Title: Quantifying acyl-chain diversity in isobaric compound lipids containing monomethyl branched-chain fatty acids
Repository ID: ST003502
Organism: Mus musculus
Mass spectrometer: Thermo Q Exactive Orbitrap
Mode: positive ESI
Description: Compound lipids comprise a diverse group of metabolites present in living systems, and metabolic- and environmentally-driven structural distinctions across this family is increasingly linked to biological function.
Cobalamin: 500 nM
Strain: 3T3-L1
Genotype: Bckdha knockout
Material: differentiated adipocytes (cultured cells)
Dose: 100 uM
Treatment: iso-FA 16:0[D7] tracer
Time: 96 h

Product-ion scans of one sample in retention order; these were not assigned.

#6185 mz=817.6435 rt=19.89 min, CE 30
<peaks>
86.096 [97]
184.073 [999]
</peaks>

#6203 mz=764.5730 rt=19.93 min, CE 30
<peaks>
102.127 [999]
</peaks>

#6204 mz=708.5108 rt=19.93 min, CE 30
<peaks>
55.030 [42]
57.070 [55]
383.140 [94]
439.202 [415]
495.266 [999]
551.328 [502]
607.387 [292]
663.450 [70]
</peaks>

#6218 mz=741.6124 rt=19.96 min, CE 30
<peaks>
86.096 [63]
184.073 [999]
</peaks>

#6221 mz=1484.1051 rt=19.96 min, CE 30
<peaks>
124.999 [53]
184.073 [999]
</peaks>

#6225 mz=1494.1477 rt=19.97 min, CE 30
<peaks>
124.999 [48]
184.073 [999]
</peaks>

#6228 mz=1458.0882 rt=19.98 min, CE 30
<peaks>
125.000 [41]
184.073 [999]
734.565 [68]
</peaks>

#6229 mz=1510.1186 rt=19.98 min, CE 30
<peaks>
124.999 [59]
184.073 [999]
</peaks>

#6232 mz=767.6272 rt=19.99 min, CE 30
<peaks>
86.096 [72]
184.073 [999]
</peaks>

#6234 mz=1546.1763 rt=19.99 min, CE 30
<peaks>
125.000 [47]
184.073 [999]
</peaks>

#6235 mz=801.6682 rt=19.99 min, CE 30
<peaks>
86.096 [68]
92.012 [100]
184.073 [999]
</peaks>

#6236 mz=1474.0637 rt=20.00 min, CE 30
<peaks>
184.073 [309]
184.885 [223]
198.987 [234]
218.172 [201]
361.096 [229]
361.272 [999]
364.262 [380]
387.281 [216]
455.345 [213]
514.338 [228]
1177.776 [243]
1443.568 [287]
</peaks>
